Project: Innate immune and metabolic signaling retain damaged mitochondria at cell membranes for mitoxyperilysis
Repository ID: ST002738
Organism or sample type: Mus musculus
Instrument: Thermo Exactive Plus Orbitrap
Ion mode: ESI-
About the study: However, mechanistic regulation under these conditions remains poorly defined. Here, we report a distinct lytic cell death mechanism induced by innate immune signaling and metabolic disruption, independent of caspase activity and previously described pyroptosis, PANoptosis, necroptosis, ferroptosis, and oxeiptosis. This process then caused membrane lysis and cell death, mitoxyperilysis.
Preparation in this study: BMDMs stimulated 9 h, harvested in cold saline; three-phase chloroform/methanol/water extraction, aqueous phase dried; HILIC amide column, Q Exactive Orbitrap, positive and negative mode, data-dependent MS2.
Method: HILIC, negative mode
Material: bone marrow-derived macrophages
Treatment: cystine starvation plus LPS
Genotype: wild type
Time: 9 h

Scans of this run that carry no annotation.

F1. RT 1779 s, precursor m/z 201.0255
59.0133 100
157.0357 10
159.0150 3
201.0256 9

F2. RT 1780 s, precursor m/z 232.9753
59.0133 100
188.9857 6

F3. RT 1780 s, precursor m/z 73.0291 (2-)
59.8285 1
59.9215 1
65.2528 1
65.2944 1
71.1301 1
73.0291 100
77.8232 1
80.5881 1

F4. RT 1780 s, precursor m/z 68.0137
50.0029 54
65.9981 4
68.0137 100

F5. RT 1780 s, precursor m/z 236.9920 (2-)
59.0133 100
133.9682 8
152.9715 2
176.9712 11
177.9582 6
194.9818 57

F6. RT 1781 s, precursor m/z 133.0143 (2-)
59.0132 3
71.0134 38
72.9928 13
75.0084 2
89.0242 7
115.0037 100
133.0143 48

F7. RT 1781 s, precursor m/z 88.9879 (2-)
59.0133 100
60.9925 31
71.0134 6
86.0403 5
88.9879 28
93.5424 5
99.4198 5
99.6769 5
104.2330 5
104.8912 5

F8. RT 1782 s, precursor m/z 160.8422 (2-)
160.8422 100
160.8926 2
160.9145 1

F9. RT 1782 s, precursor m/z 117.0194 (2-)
59.0133 4
71.0498 3
73.0291 100
99.0088 10
117.0194 28

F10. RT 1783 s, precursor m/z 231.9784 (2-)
59.0133 100
187.9886 7

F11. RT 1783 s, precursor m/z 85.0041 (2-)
51.8005 1
57.9928 8
73.3631 1
74.1934 1
74.4474 1
83.3922 2
85.0042 100
89.4021 1
91.4634 1
102.1722 1

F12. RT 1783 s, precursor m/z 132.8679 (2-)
71.0134 19
72.9927 6
75.0084 1
89.0243 4
115.0037 38
132.8680 100

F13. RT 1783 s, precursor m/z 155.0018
59.0132 47
61.0535 36
83.0499 42
111.0815 72
139.8923 100

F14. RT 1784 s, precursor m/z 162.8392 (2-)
162.8392 100
162.8935 4
163.0767 1

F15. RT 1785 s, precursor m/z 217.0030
59.0133 100
156.9995 3
174.9926 41
217.0030 9

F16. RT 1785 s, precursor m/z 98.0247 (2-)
57.6636 1
58.7244 1
65.6943 1
71.0134 1
74.2803 1
75.6170 1
84.4077 1
85.4163 1
98.0247 100
112.0973 1

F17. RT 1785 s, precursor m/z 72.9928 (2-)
50.6920 1
53.8767 1
55.0310 1
63.7321 1
70.4843 1
72.9927 100
79.1254 1
82.6221 1
88.6235 1
88.7283 1

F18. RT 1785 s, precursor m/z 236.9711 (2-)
59.0133 100
133.9682 10
176.9712 11
177.9581 7
194.9818 69

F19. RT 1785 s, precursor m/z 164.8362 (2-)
93.0343 1
94.3923 1
97.1349 1
122.8943 1
126.5985 1
131.0674 1
131.2233 1
149.0100 1
164.8362 100
174.3838 1

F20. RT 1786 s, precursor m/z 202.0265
59.0133 100
60.0166 14
158.0363 9
159.8941 3
160.0161 3
202.0269 8

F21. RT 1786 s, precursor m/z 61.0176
60.9881 8
60.9926 3
61.0176 100

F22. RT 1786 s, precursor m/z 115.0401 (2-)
54.2043 2
56.6088 3
59.0133 21
69.0342 4
71.0134 12
71.0499 100
73.0403 5
91.6338 2
97.0295 13
115.0401 64

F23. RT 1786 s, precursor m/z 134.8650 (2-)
76.9697 1
102.1833 1
134.8654 100

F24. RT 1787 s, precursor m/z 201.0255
59.0133 100
157.0357 10
159.0150 4
201.0256 8

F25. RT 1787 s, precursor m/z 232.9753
59.0133 100
188.9857 7

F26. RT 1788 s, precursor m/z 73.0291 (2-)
55.0864 1
69.9513 1
73.0291 100
75.9753 1
89.0002 1

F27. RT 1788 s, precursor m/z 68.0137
50.0030 49
65.9980 2
68.0137 100

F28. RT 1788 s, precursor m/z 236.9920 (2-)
59.0133 100
133.9682 7
176.9712 11
177.9580 7
194.9818 55

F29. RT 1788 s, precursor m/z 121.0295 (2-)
61.6401 1
73.8566 1
85.4776 1
93.0345 5
101.7394 1
104.3074 1
105.8945 1
107.7812 1
121.0295 100
127.0264 1

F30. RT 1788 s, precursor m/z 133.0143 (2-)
71.0134 41
72.9927 9
75.0083 5
89.0242 8
91.6334 3
115.0037 100
133.0143 44
